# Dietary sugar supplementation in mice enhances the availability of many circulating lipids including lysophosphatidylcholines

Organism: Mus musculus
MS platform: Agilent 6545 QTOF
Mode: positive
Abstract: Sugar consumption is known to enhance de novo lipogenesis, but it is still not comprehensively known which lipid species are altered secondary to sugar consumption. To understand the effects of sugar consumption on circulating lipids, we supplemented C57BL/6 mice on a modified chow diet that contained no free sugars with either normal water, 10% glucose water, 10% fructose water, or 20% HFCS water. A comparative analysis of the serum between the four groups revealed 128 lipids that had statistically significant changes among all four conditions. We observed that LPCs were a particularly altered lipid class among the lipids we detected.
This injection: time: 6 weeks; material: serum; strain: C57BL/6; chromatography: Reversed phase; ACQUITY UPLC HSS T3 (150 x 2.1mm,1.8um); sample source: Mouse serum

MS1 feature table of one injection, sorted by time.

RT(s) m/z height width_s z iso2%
330 672.4 2.9e2 5 - -
330 614.5 1.7e3 21 - -
331 638.8 3.7e2 25 - -
331 660.5 3.1e2 3 - -
331 1342.7 2.8e2 3 - -
333 588.8 3.5e2 8 - -
333 279.3 4.7e2 6 - -
333 450.8 3.5e2 3 - -
333 434.8 3.1e2 4 - -
333 805.5 2.6e2 5 - -
334 412.9 3.7e2 13 - -
335 570.5 1.6e3 25 - -
335 748.8 9.9e2 16 - -
335 510.4 3.8e2 8 - -
336 512.4 8.8e2 9 - -
336 864.5 3.7e2 4 - -
336 283.3 1.1e3 3 - -
336 328.4 9.9e2 12 - -
336 484.4 3.2e2 19 - -
336 936.6 2.7e2 4 - -
337 299.3 4.6e2 4 - -
338 480.3 1.3e3 6 1 -
338 253.3 2.7e2 5 - -
338 571.5 6.4e2 25 - -
339 321.2 1.5e3 9 1 -
339 263.2 3.5e2 6 - -
340 390.9 3.0e2 17 - -
340 610.8 2.9e2 3 - -
342 283.3 1.1e3 6 - -
342 501.4 3.5e2 7 - -
343 480.3 3.6e2 5 - -
344 770.8 1.1e3 208 - -
344 468.4 8.1e2 11 - -
344 1298.7 3.9e2 54 - -
345 1342.7 2.8e2 4 - -
345 434.8 3.4e2 8 - -
346 936.6 2.9e2 8 - -
346 556.4 5.3e2 5 - -
346 515.4 2.7e2 9 - -
347 336.3 6.6e2 8 - -
347 864.5 3.0e2 4 - -
347 527.4 6.0e2 24 - -
347 510.4 4.6e2 8 - -
348 616.5 3.1e2 8 - -
348 521.3 3.0e2 6 - -
349 424.4 6.6e2 10 - -
349 214.9 3.5e2 3 - -
349 462.8 3.2e2 16 - -
349 286.3 6.0e2 7 - -
350 572.4 3.3e2 2 - -
350 321.2 1.7e3 7 1 -
351 281.2 1.1e3 8 - -
351 482.4 1.6e3 10 - -
351 299.3 4.4e2 7 - -
352 293.3 1.1e3 9 - -
352 748.8 1.1e3 20 - -
352 440.4 3.5e2 4 - -
352 438.4 1.4e3 16 - -
352 908.6 3.0e2 7 - -
353 548.4 6.7e2 7 - -
353 512.4 6.0e2 11 - -
353 588.8 3.6e2 15 - -
353 483.4 6.7e2 17 - -
354 283.3 1.3e3 3 - -
354 848.5 4.7e2 171 - -
354 892.5 4.3e2 43 - -
354 314.3 3.7e2 11 - -
354 443.3 3.0e2 5 - -
355 501.4 3.6e2 6 - -
355 660.5 3.0e2 4 - -
356 515.4 3.4e2 8 - -
356 610.8 3.2e2 6 - -
356 820.5 3.1e2 5 - -
357 283.3 1.5e3 5 - -
357 804.5 5.2e2 165 - -
357 521.3 4.1e2 3 - -
359 468.4 7.8e2 7 - -
359 484.4 4.7e2 25 - -
359 672.4 4.4e2 19 - -
360 510.4 1.2e3 8 1 -
360 338.4 4.1e2 12 - -
360 616.5 3.6e2 6 - -
360 820.5 2.6e2 3 - -
361 310.3 8.8e2 14 - -
361 1342.7 3.1e2 10 - -
361 390.9 3.0e2 6 - -
361 704.5 2.7e2 5 - -
363 528.4 3.7e2 37 - -
363 283.3 1.2e3 4 - -
363 394.4 7.7e2 28 - -
364 424.4 7.1e2 6 - -
364 439.4 5.2e2 27 - -
365 515.4 3.3e2 6 - -
366 321.2 4.8e2 8 - -
366 328.4 1.1e3 12 - -
366 501.4 3.1e2 9 - -
366 462.8 3.0e2 6 - -
368 434.8 3.7e2 11 - -
369 716.4 4.1e2 63 - -
370 283.3 1.4e3 22 - -
370 952.6 2.7e2 5 - -
370 377.3 5.9e2 13 - -
371 380.3 3.8e2 6 - -
372 820.5 3.3e2 3 - -
372 440.4 2.8e2 6 - -
372 590.4 2.8e2 5 - -
372 363.3 2.7e2 4 - -
372 1342.7 2.7e2 3 - -
373 748.8 9.5e2 17 - -
373 702.5 4.1e2 10 - -
373 376.3 8.6e2 9 - -
373 1166.7 4.5e2 61 - -
373 257.3 3.3e2 8 - -
374 441.4 7.4e2 11 - -
374 672.4 3.2e2 12 - -
375 864.5 3.6e2 9 - -
375 442.4 3.0e2 5 - -
376 404.4 4.2e2 10 - -
376 298.3 6.5e2 8 - -
377 515.4 3.6e2 5 - -
377 333.3 3.9e2 18 - -
377 908.6 3.2e2 13 - -
378 658.5 6.3e2 13 1 -
378 572.4 4.4e2 19 - -
378 1100.8 4.1e2 57 - -
378 319.3 3.7e2 9 - -
379 508.4 8.4e2 7 1 -
380 672.4 3.1e2 8 - -
380 358.4 4.6e2 6 - -
380 528.9 4.4e2 41 - -
380 952.6 3.4e2 7 - -
380 610.8 3.0e2 4 - -
383 506.2 6.3e2 8 - -
383 390.9 3.1e2 11 - -
384 321.2 5.1e2 8 - -
384 511.2 5.0e2 7 - -
384 438.4 3.7e2 3 - -
385 489.2 8.8e2 7 - -
385 433.2 1.5e3 8 1 -
385 591.3 7.9e2 7 - -
385 430.4 5.7e2 9 - -
386 820.5 3.3e2 23 - -
387 281.3 2.8e2 4 - -
388 616.5 3.3e2 18 - -
388 936.6 2.6e2 4 - -
389 610.8 3.8e2 10 - -
389 434.8 3.6e2 18 - -
390 614.5 8.6e2 15 1 -
390 1298.7 3.9e2 23 - -
391 678.5 2.8e2 8 - -
392 672.4 3.2e2 7 - -
392 390.9 2.9e2 3 - -
392 439.4 1.6e3 9 1 -
392 453.4 9.9e2 9 1 -
392 374.3 5.9e2 12 - -
392 335.3 5.3e2 14 - -
392 572.4 4.3e2 8 - -
392 902.8 3.8e2 7 - -
392 425.2 3.6e2 5 - -
393 571.5 4.8e2 13 - -
394 440.4 5.5e2 14 - -
394 792.8 7.3e2 26 - -
394 382.4 4.5e2 5 - -
395 748.8 1.0e3 2 - -
395 257.3 3.2e2 8 - -
396 908.6 4.4e2 14 - -
397 283.3 1.3e3 10 - -
397 526.4 1.2e3 8 - -
397 570.5 1.0e3 15 - -
397 748.8 8.6e2 5 - -
399 634.5 3.1e2 4 - -
399 327.2 2.6e2 2 - -
400 390.9 3.1e2 4 - -
400 281.3 3.1e2 15 - -
400 610.8 3.5e2 13 - -
402 453.4 3.0e2 4 - -
403 293.3 7.3e2 9 - -
403 660.7 2.8e2 3 - -
403 482.4 1.2e3 15 - -
403 588.8 3.1e2 11 - -
404 501.4 3.1e2 4 - -
405 184.1 6.8e2 8 - -
405 748.8 9.2e2 8 - -
405 264.9 3.4e2 6 - -
405 892.5 3.4e2 18 - -
405 1342.7 3.3e2 8 - -
409 588.8 3.3e2 5 - -
410 483.4 3.7e2 5 - -
410 239.1 2.9e2 5 - -
411 321.2 6.3e2 7 - -
411 864.5 3.8e2 35 - -
411 439.4 3.2e2 7 - -
412 283.3 1.4e3 25 - -
412 512.3 5.7e2 7 - -
412 952.6 3.4e2 28 - -
413 411.2 1.2e3 8 1 -
413 498.3 8.3e2 8 1 -
413 515.4 3.0e2 5 - -
414 438.4 8.5e2 16 - -
415 660.5 2.8e2 5 - -
416 892.5 3.6e2 14 - -
417 748.8 9.0e2 11 - -
417 990.7 5.5e2 87 - -
418 412.9 4.8e2 60 - -
418 434.8 3.5e2 21 - -
419 1166.7 4.5e2 39 - -
419 307.3 3.7e2 6 - -
420 936.6 3.1e2 6 - -
421 394.4 4.7e2 14 - -
421 820.5 4.0e2 12 - -
421 908.6 2.8e2 5 - -
422 528.9 3.4e2 13 - -
424 484.4 3.7e2 14 - -
425 748.8 8.3e2 6 - -
425 804.5 5.0e2 312 - -
425 482.3 4.5e2 6 - -
425 498.3 3.4e2 5 - -
425 512.3 2.8e2 3 - -
426 411.2 6.9e2 6 - -
426 650.4 6.3e2 11 - -
432 748.8 8.0e2 6 - -
432 184.1 4.6e2 4 - -
432 616.5 4.3e2 12 - -
434 1100.8 3.6e2 14 - -
434 722.3 4.6e2 6 - -
434 908.6 3.2e2 5 - -
435 748.8 9.9e2 11 - -
435 546.4 8.9e2 8 1 -
435 528.9 3.7e2 7 - -
435 372.4 7.3e2 19 - -
435 352.3 4.8e2 8 - -
435 634.5 3.3e2 6 - -
435 374.4 2.7e2 5 - -
436 1320.7 3.1e2 10 - -
437 716.4 4.0e2 48 - -
438 1012.7 2.7e2 8 - -
438 672.5 4.0e2 6 - -
438 820.5 3.6e2 10 - -
438 264.9 3.5e2 13 - -
438 588.8 2.9e2 12 - -
439 936.6 3.5e2 4 - -
439 610.8 3.6e2 11 - -
440 528.4 3.8e2 65 - -
441 214.9 3.9e2 6 - -
441 390.3 4.7e2 11 - -
441 412.9 4.2e2 12 - -
445 572.4 3.7e2 21 - -
445 628.5 3.4e2 6 - -
446 710.4 1.1e3 7 1 -
446 848.5 4.4e2 23 - -
446 835.3 3.9e2 6 - -
446 581.2 3.7e2 5 - -
447 748.8 6.6e2 3 - -
447 892.5 4.2e2 29 - -
447 847.5 3.0e2 2 - -
447 918.6 1.0e3 7 1 -
447 628.5 4.1e2 8 - -
447 677.3 3.9e2 5 - -
448 752.4 1.7e3 7 1 -
448 697.3 5.4e2 7 - -
448 864.5 3.4e2 21 - -
449 676.3 8.2e2 7 - -
449 696.4 4.8e2 6 - -
449 672.5 2.8e2 4 - -
453 680.3 3.3e2 4 - -
453 264.9 4.2e2 3 - -
454 550.4 9.6e2 9 - -
454 584.5 5.9e2 18 - -
454 354.3 4.5e2 13 - -
455 748.8 7.8e2 7 - -
455 504.3 5.2e2 6 - -
455 484.4 4.3e2 22 - -
455 1166.7 3.1e2 6 - -
455 628.5 3.0e2 2 - -
456 420.3 2.7e2 4 - -
457 434.8 4.0e2 17 - -
457 572.4 3.9e2 5 - -
458 820.5 3.0e2 5 - -
458 616.5 3.5e2 7 - -
459 214.9 3.8e2 12 - -
459 588.8 3.3e2 9 - -
459 528.9 3.3e2 7 - -
459 1342.7 2.8e2 5 - -
460 634.5 3.6e2 8 - -
460 440.4 3.5e2 10 - -
460 430.4 1.2e3 6 1 -
460 952.6 3.1e2 5 - -
461 610.8 4.0e2 17 - -
461 672.4 3.0e2 4 - -
462 441.4 3.1e2 3 - -
462 540.4 6.0e2 7 - -
463 572.4 2.9e2 3 - -
464 660.8 2.7e2 4 - -
467 1320.7 2.9e2 4 - -
467 936.6 2.8e2 2 - -
468 892.5 2.9e2 7 - -
469 820.5 2.6e2 3 - -
469 283.3 1.7e3 46 - -
470 1188.7 3.6e2 2 - -
470 1012.7 3.5e2 16 - -
470 1100.8 3.5e2 5 - -
470 616.5 3.2e2 13 - -
470 456.8 3.1e2 2 - -
471 283.3 1.5e3 2 - -
471 473.4 3.3e2 13 - -
471 434.8 3.0e2 2 - -
471 496.4 6.6e2 18 - -
472 588.8 3.3e2 5 - -
473 716.4 3.6e2 20 - -
474 572.4 3.6e2 6 - -
475 285.2 4.9e2 4 - -
475 412.9 5.5e2 51 - -
476 1320.7 2.7e2 7 - -
476 634.5 3.1e2 4 - -
477 484.4 2.8e2 3 - -
477 434.8 3.3e2 10 - -
477 440.4 2.8e2 4 - -
478 968.8 6.5e2 106 - -
478 864.5 3.2e2 8 - -
479 660.7 3.4e2 17 - -
479 281.3 3.1e2 5 - -
479 430.4 3.1e2 5 - -
479 528.9 2.9e2 3 - -
480 1122.7 4.4e2 100 - -
480 836.7 3.2e2 9 - -
481 442.4 1.0e3 7 - -
481 452.4 6.9e2 4 - -
481 1342.7 2.7e2 12 - -
482 584.5 4.0e2 2 - -
482 340.3 3.4e2 3 - -
483 846.7 3.7e2 12 - -
483 820.5 3.1e2 9 - -
483 543.3 2.9e2 4 - -
484 257.3 3.9e2 14 - -
484 484.4 4.0e2 6 - -
485 473.4 4.1e2 5 - -
486 398.4 4.8e2 6 - -
486 588.8 3.4e2 5 - -
486 748.8 8.3e2 31 - -
486 455.5 7.7e2 7 - -
486 610.8 4.8e2 13 - -
486 337.3 3.4e2 5 - -
487 376.3 1.4e3 7 1 -
487 336.3 1.4e3 7 1 -
487 892.5 3.2e2 14 - -
488 792.8 8.2e2 84 - -
488 212.2 4.7e2 5 - -
488 572.4 3.9e2 4 - -
488 564.6 2.9e2 3 - -
490 284.3 4.5e2 13 - -
490 484.4 3.2e2 2 - -
490 1320.7 2.9e2 8 - -
491 214.9 4.2e2 10 - -
491 672.4 2.6e2 3 - -
491 236.9 3.9e2 9 - -
491 456.8 3.2e2 8 - -
492 678.5 2.6e2 4 - -
493 908.6 3.2e2 3 - -
493 355.3 3.0e2 4 - -
494 660.8 3.8e2 12 - -
495 748.8 7.2e2 5 - -
495 484.4 3.6e2 5 - -
496 337.3 3.5e2 3 - -
496 228.2 3.1e2 5 - -
497 298.3 7.0e2 12 - -
497 257.3 3.3e2 9 - -
498 214.9 3.8e2 2 - -
498 442.4 3.1e2 5 - -
498 748.8 9.1e2 26 - -
498 473.4 3.5e2 13 - -
498 610.8 3.2e2 10 - -
498 1320.7 3.2e2 4 - -
499 990.7 5.2e2 136 - -
499 616.5 2.9e2 4 - -
499 496.4 3.7e2 7 - -
500 408.4 3.0e2 3 - -
500 270.3 9.7e2 5 - -
500 836.7 3.4e2 14 - -
503 660.7 4.0e2 17 - -
504 1166.7 4.5e2 47 - -
505 434.8 3.8e2 42 - -
505 236.9 2.9e2 5 - -
506 370.4 3.8e2 14 - -
506 711.5 3.4e2 4 - -
506 572.4 3.3e2 16 - -
507 678.5 3.0e2 6 - -
507 716.4 4.0e2 26 - -
508 892.5 3.8e2 17 - -
508 452.4 3.4e2 4 - -
508 616.5 2.8e2 7 - -
509 690.0 3.2e2 3 - -
510 610.8 3.7e2 14 - -
511 563.6 8.8e2 44 - -
512 864.5 3.1e2 6 - -
512 848.5 4.3e2 90 - -
513 466.4 3.9e2 4 - -
513 1166.7 3.9e2 12 - -
513 668.0 3.2e2 4 - -
514 466.3 3.8e2 6 - -
514 667.5 4.8e2 7 - -
